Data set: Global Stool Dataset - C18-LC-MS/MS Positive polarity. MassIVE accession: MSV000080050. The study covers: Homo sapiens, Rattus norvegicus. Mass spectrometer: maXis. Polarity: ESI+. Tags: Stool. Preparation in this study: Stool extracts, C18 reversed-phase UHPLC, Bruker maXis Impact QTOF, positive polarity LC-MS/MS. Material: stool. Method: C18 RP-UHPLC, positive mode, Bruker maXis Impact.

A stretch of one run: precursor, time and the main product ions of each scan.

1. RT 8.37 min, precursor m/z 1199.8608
MAJOR (25-100%) | 415.280
MINOR (0-25%) | 416.283,807.570,433.289,808.573,133.085,177.110,417.285,146.093,434.292,124.080,102.066,168.105,809.575,221.136,413.262,357.275

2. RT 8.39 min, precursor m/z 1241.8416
MAJOR (25-100%) | 357.278,358.280
MINOR (0-25%) | 375.287,785.586,339.266,133.085,376.290,786.592,359.282,177.111,124.080,146.093,340.269,393.296,168.105,767.579,102.067,243.209,221.138,195.138,787.599,117.090,215.178

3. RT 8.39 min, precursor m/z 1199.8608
MAJOR (25-100%) | 415.280,416.283
MINOR (0-25%) | 807.570,433.289,133.085,808.573,177.111,124.080,417.286,146.093,434.292,102.067,413.263,809.576,168.106,221.137,117.090,265.163,175.094

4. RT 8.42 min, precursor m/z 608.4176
MAJOR (25-100%) | 357.277,449.256,431.244,358.280
MINOR (0-25%) | 467.265,215.179,413.235,432.247,161.129,450.259,149.131,339.265,243.210,163.146,468.270,261.182,221.150,107.084,275.202,403.264,203.177,247.167,403.763,447.238,395.225,133.103,229.193,175.147

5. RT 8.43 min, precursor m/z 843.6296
MAJOR (25-100%) | 397.308,415.318,398.312
MINOR (0-25%) | 416.322,357.276,383.329,365.319,133.085,399.313,102.066,358.280,124.081,146.094,177.111,454.386,159.115,401.340,287.201,339.267,379.299,384.328,395.290,289.214,417.324,366.322,215.179,413.303,433.325

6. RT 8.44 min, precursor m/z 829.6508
MAJOR (25-100%) | 365.318,383.328,357.276,366.322
MINOR (0-25%) | 384.332,401.338,358.280,124.080,299.255,133.084,440.273,402.342,215.178,177.112,255.210,339.264,367.301,229.191,227.176,102.067,257.224,385.316,146.093,175.144,438.352,213.162,283.240,359.283

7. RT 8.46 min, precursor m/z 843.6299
MAJOR (25-100%) | 397.308,415.319,398.310
MINOR (0-25%) | 357.277,383.328,416.322,365.319,133.086,358.278,399.314,454.386,395.291,124.079,146.093,384.331,289.215,102.068,241.194,301.214,366.321,177.112,401.338,449.281,255.210,201.161,355.262,339.268,215.179

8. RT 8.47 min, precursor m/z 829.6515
MAJOR (25-100%) | 365.318,383.328,357.276
MINOR (0-25%) | 384.332,366.321,401.338,358.280,299.256,440.272,133.085,124.078,367.298,146.093,102.068,255.209,402.343,385.308,339.267,257.225,168.105,109.099,155.099,229.192,177.110,215.178,438.357,422.260,191.179

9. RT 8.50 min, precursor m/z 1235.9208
MAJOR (25-100%) | 415.319,397.308,357.276,416.322
MINOR (0-25%) | 398.311,133.085,177.111,843.631,146.092,358.279,124.080,844.637,417.324,433.328,375.285,102.067,168.106,221.138,825.617,379.298,399.314,190.117,131.071,155.097,265.162,376.290,845.633,826.622

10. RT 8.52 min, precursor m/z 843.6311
MAJOR (25-100%) | 397.308,415.318,398.312
MINOR (0-25%) | 416.321,357.277,379.297,399.314,358.281,365.317,133.085,287.199,417.324,289.213,241.193,383.327,124.080,213.163,339.267,255.209,215.177,161.129,146.093,288.203,249.185,102.067,227.178,301.215,145.100

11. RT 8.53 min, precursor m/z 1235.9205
MAJOR (25-100%) | 415.318,397.309,357.277,416.322,133.085
MINOR (0-25%) | 177.110,398.312,102.067,146.092,124.080,433.331,358.281,843.631,190.120,221.138,168.106,844.632,417.325,134.088,375.287,399.316,175.095,339.266,117.091,159.101,839.506,785.581,199.124

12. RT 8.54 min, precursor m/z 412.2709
MAJOR (25-100%) | 397.309,357.277,159.116,145.101
MINOR (0-25%) | 161.131,201.163,213.163,147.117,254.202,135.116,133.100,289.214,227.180,287.200,199.147,215.177,303.230,107.085,253.193,358.280,157.100,221.153,175.145,173.133,243.207,119.085,171.116,255.210

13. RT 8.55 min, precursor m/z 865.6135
MAJOR (25-100%) | 473.322,474.324
MINOR (0-25%) | 133.085,397.308,475.326,124.080,177.113,102.067,357.277,398.312,146.093,358.280,416.324,471.306,117.089,468.368,415.317,155.098,469.370,491.332,131.068,168.104,476.328,178.112,159.102,243.147,472.306,287.195

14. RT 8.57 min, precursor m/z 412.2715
MAJOR (25-100%) | 397.307,357.279,145.099,213.163,159.115,161.133
MINOR (0-25%) | 215.176,121.100,171.118,147.116,135.116,201.163,133.101,199.148,239.181,107.086,227.176,358.279,254.202,287.198,173.131,241.191,303.223,357.340,185.132,109.100,289.219,95.087

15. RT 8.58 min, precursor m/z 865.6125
MAJOR (25-100%) | 473.322,133.085,474.325
MINOR (0-25%) | 357.277,124.080,397.304,177.112,102.067,146.093,398.313,491.328,415.319,416.323,155.100,175.095,475.318,468.369,134.088,159.099,410.322,168.106,413.268,470.328,221.139,358.282,397.233,109.103,161.113

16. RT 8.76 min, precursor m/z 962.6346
MAJOR (25-100%) | 470.360,471.364,488.372,177.111,133.086,506.380,146.093
MINOR (0-25%) | 528.362,489.374,168.106,472.366,507.383,132.102,339.266,102.067,124.081,219.120,144.932,190.118,529.369,340.270,212.129,547.324,189.772,115.076,189.083,376.286,553.969

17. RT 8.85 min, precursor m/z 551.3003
MAJOR (25-100%) | 551.299,235.168,513.225,263.163
MINOR (0-25%) | 279.202,217.160,175.147,190.164,317.209,177.164,189.158,453.344,261.151,119.084,408.339,121.098,495.219,549.373,438.246,133.103,315.023,358.277,475.291,159.117,253.192,139.097,247.161,354.154

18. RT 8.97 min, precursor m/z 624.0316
MAJOR (25-100%) | 622.027
MINOR (0-25%) | 540.005,558.015,393.969,477.987,455.986,475.990,415.968,624.031,413.974,373.962,331.952,351.956,269.936,289.937,311.944,457.979,287.949,541.009,411.975,204.971,622.411,292.926,309.951,291.943,352.948,371.966,478.988

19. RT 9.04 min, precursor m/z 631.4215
MAJOR (25-100%) | 335.189,353.199,336.194
MINOR (0-25%) | 261.098,354.202,355.210,337.249,333.200,319.223,272.132,317.174,334.817,337.188,350.178,629.406,192.221,119.906,284.148,455.151,472.254,480.359,346.324,189.187,631.412,133.101,226.079,226.103,155.095

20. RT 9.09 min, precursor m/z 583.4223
MAJOR (25-100%) | 329.198,311.188,347.210,293.179,312.191
MINOR (0-25%) | 330.201,583.422,287.137,295.227,312.146,441.702,309.211,441.192,569.229,113.101,173.058,331.205,348.214,310.135,288.136,331.121,327.165,337.149,350.654,540.264,511.747,99.915,121.108

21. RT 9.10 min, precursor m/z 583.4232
MAJOR (25-100%) | 329.198,311.188,293.176,347.210,583.419
MINOR (0-25%) | 312.196,313.194,348.214,311.247,294.180,175.111,287.133,330.201,333.190,237.105,312.674,442.208,289.154,185.152,298.124,493.291,393.184,299.268,337.288,314.265,516.317,172.906,257.160

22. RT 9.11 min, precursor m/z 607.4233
MAJOR (25-100%) | 335.189,353.196
MINOR (0-25%) | 354.203,336.192,329.195,261.101,311.186,376.171,318.177,232.187,317.144,429.222,559.185,124.083,133.092,392.305,461.372,301.211,605.418,434.008,195.137,604.345,274.297,166.090,337.262,338.208,293.179,347.210

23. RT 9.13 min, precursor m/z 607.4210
MAJOR (25-100%) | 335.186,353.199
MINOR (0-25%) | 336.194,347.211,354.198,311.188,319.218,313.156,295.226,335.249,337.180,261.101,245.080,301.221,166.085,216.140,225.078,351.165,309.154,168.058,243.083,317.174,526.210,140.069,207.179,284.155,255.129,336.150

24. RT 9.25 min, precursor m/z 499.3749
MAJOR (25-100%) | 499.373,497.352,184.071
MINOR (0-25%) | 311.186,415.317,329.216,271.153,281.935,497.247,142.050,181.083,184.101,313.277,196.040,287.233,369.100,391.302,176.115,350.178,482.295,250.210,410.359,175.125,230.993,326.278,355.195,185.074,363.311

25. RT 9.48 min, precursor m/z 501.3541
MAJOR (25-100%) | 501.356,499.372
MINOR (0-25%) | 159.127,136.085,498.365,113.982,171.076,140.070,245.239,333.132,129.066,499.465,460.182,499.692,203.065,313.276,393.957,123.050,174.095,176.973,217.153,303.233,345.216,355.968,275.201,315.052,435.692,327.101

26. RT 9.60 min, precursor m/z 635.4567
MAJOR (25-100%) | 355.216,337.204
MINOR (0-25%) | 356.217,338.208,319.193,635.456,373.222,243.090,261.102,374.230,335.166,357.216,339.202,225.081,320.188,353.177,321.237,365.137,244.096,216.091,340.204,144.085,477.709,306.735,335.337,255.307,299.950,335.219

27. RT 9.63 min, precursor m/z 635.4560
MAJOR (25-100%) | 355.215,337.205
MINOR (0-25%) | 356.219,338.206,319.192,635.453,243.089,373.227,357.223,261.101,339.206,225.078,335.221,321.236,341.199,320.196,226.088,374.229,321.200,335.163,379.263,261.043,358.256,124.079,180.105,358.218,184.077,227.134

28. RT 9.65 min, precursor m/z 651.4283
MAJOR (25-100%) | 353.177,335.166
MINOR (0-25%) | 354.180,336.169,355.178,351.181,333.163,259.062,334.172,352.242,352.182,321.238,356.183,241.054,215.057,357.177,371.187,269.085,167.036,337.171,331.132,372.193,185.015,351.254,199.025,260.067,292.116,203.022

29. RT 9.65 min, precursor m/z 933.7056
MAJOR (25-100%) | 355.216,635.456,337.205,636.457
MINOR (0-25%) | 356.218,338.207,637.460,373.227,357.219,374.231,339.210,359.209

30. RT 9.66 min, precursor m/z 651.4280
MAJOR (25-100%) | 353.178,335.166,354.180
MINOR (0-25%) | 336.170,355.178,351.182,259.063,333.167,352.184,356.181,352.247,337.167,357.177,371.188,334.169,321.241,167.038,331.135,353.254,251.072,283.107,350.235,372.188,215.060,185.012,307.119,229.067,244.057

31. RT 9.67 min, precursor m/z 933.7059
MAJOR (25-100%) | 355.216,635.456,337.205,636.460
MINOR (0-25%) | 356.219,338.208,373.226,637.462,357.217,339.208,374.231,261.099,638.458,359.207,639.452,243.090,340.199

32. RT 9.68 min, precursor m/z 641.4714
MAJOR (25-100%) | 343.221
MINOR (0-25%) | 344.228,353.176,335.166,354.182,359.206,336.170,341.202,539.277,345.235,355.178,259.064,250.087,321.240,355.213,333.137,346.210,150.146,521.264,196.057,342.204,333.177,357.169,188.093,297.254,465.339,144.076,279.228

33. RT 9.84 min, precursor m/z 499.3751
MAJOR (25-100%) | 499.375,469.368
MINOR (0-25%) | 338.206,328.296,299.172,415.254,433.255,302.202,343.161,134.103,218.088,332.233,471.366,195.028,92.101,147.115,133.101,155.107,311.278,441.019,162.136,98.916,331.053,252.201,485.334,121.065,186.108,289.796

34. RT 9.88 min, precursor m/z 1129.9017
MAJOR (25-100%) | 359.296,360.298
MINOR (0-25%) | 341.284,323.273,195.138,342.288,361.301,149.132,223.169,245.226,177.163,263.201,169.122,249.185,209.154,163.148,191.179,135.117,237.185,205.195,277.216,235.169,324.276,699.570,735.591,231.211,151.148,181.122

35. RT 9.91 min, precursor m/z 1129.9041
MAJOR (25-100%) | 359.297,360.299,341.284
MINOR (0-25%) | 323.273,342.287,195.138,149.132,249.185,361.301,177.163,223.169,263.200,169.122,209.153,163.148,245.226,191.179,237.185,277.216,135.117,205.195,359.915,699.570,181.122,151.148,735.591,231.211,324.276

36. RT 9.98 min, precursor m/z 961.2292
MAJOR (25-100%) | 399.289,359.295,755.526,773.538,360.299
MINOR (0-25%) | 357.278,756.534,341.283,400.289,163.148,249.184,415.258,169.124,433.263,791.554,361.298,177.113,774.540,261.183,451.272,775.549,566.922,736.576,209.152,604.346,149.132,191.179,760.523

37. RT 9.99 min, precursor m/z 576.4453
MAJOR (25-100%) | 301.140
MINOR (0-25%) | 302.146,399.286,359.293,149.024,149.130,249.184,163.146,205.084,400.291,263.202,279.160,323.275,289.184,205.159,294.205,360.343,293.203,135.119,150.028,297.158,95.086,277.210,368.337,140.067,255.238,181.886,155.102

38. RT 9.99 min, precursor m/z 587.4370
MAJOR (25-100%) | 180.101,301.151,299.138,303.167,399.289,297.127,343.166,307.226
MINOR (0-25%) | 464.216,302.145,466.232,300.142,400.297,211.147,291.228,208.142,212.109,351.736,279.119,402.287,323.266,493.284,149.133,179.018,146.094,202.090,293.210,319.251

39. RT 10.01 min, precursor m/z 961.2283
MAJOR (25-100%) | 359.295,360.298,399.285,755.529
MINOR (0-25%) | 415.252,357.282,433.262,773.540,774.537,249.187,400.291,177.166,121.101,757.534,149.132,123.118,263.200,342.285,361.303,736.562,737.572,417.088,163.109,756.528,323.275,434.258,557.908,167.103

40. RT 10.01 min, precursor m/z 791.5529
MAJOR (25-100%) | 451.273,433.262,415.253,415.281,791.551,452.279
MINOR (0-25%) | 399.286,359.293,434.265,397.240,416.279,416.251,187.149,399.317,235.184,249.192,756.541,360.302,773.535,146.092,319.276,169.029,436.286,149.135,400.334,195.890,448.244,453.276

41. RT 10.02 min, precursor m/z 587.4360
MAJOR (25-100%) | 299.140,180.102,301.151,303.173,307.227,211.144,300.139
MINOR (0-25%) | 297.123,399.283,343.166,464.221,133.083,451.272,308.231,400.296,140.065,331.274,466.235,118.067,123.134,137.135,309.172,337.205,310.010,195.056,180.135,123.116,222.158

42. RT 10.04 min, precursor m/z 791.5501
MAJOR (25-100%) | 451.273,433.262,415.257,415.277,791.549,452.275,434.266
MINOR (0-25%) | 416.260,399.283,359.292,102.068,133.087,413.212,245.222,223.169,413.269,397.246,414.263,199.038,226.086,239.176,566.913,597.315,297.117,163.152,304.054,773.543,203.182

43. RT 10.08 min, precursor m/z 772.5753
MAJOR (25-100%) | 399.287
MINOR (0-25%) | 400.290,359.294,755.537,357.279,360.298,433.264,415.252,397.242,756.527,341.283,395.333,358.280,758.532,263.200,231.207,135.114,277.216,149.131,493.315,434.264,342.286,205.157,394.330,451.278,269.134,124.082,290.165

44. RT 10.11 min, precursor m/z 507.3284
MAJOR (25-100%) | 507.331
MINOR (0-25%) | 286.257,187.146,203.176,451.274,259.114,289.150,171.063,218.085,235.175,220.945,145.104,268.170,147.117,153.125,203.029,210.964,213.162,287.227,427.214,470.288,326.372,356.178,323.288,132.111,170.082,446.496,443.749

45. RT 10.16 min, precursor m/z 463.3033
MAJOR (25-100%) | 463.303
MINOR (0-25%) | 186.087,183.041,419.258,329.218,235.096,424.914,118.087,188.112,298.008,285.175,371.212,269.115,270.136,223.063,324.056,141.057,186.179,366.151,318.246,355.215,356.212,155.008,157.099,395.103,215.090,365.178,440.172

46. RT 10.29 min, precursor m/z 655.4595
MAJOR (25-100%) | 355.193,337.183
MINOR (0-25%) | 356.197,338.186,353.196,339.184,655.459,373.202,354.191,357.199,336.179,335.175,285.102,337.225,299.115,185.010,271.079,255.086,245.049,371.184,637.442,215.053,133.086,229.059,638.455,258.083,372.196,227.056

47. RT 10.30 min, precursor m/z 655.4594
MAJOR (25-100%) | 355.193,337.182
MINOR (0-25%) | 356.196,338.187,339.184,335.169,336.184,357.196,655.459,354.201,353.187,373.202,371.186,374.203,299.115,271.085,213.041,376.195,637.444,375.200,289.092,313.126,215.058,253.076,358.200,351.159,653.470,201.022

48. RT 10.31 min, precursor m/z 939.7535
MAJOR (25-100%) | 639.486,640.489,357.231
MINOR (0-25%) | 339.220,375.242,641.493,358.233,340.225,376.243,321.210,637.469,359.236,642.485,639.564,355.214,643.474,345.236,337.205,335.186,343.220

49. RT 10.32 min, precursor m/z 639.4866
MAJOR (25-100%) | 339.219,357.230,321.209,375.240,358.237
MINOR (0-25%) | 340.223,639.485,322.211,337.278,376.241,337.206,341.210,323.261,373.227,327.224,319.224,177.115,276.075,355.215,113.079,226.217,359.228,502.304,160.047,209.189,618.164,147.112,284.208

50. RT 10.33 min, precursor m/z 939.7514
MAJOR (25-100%) | 639.486,640.489,357.231
MINOR (0-25%) | 339.219,375.242,358.234,641.489,376.243,340.223,637.472,642.486,341.204,321.207,359.235,345.237,643.476,638.475,339.174,355.213,622.486,373.230,357.283,339.343,357.153,336.183,133.089,637.395,593.449

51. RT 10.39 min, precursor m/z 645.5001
MAJOR (25-100%) | 346.271,345.236
MINOR (0-25%) | 347.277,343.220,321.241,339.216,348.279,299.190,323.247,319.227,138.037,346.321,643.468,127.039,346.158,363.204,347.680,359.268,402.250,150.997,175.169,326.195,415.177,627.438,140.071,196.887,262.168,368.253
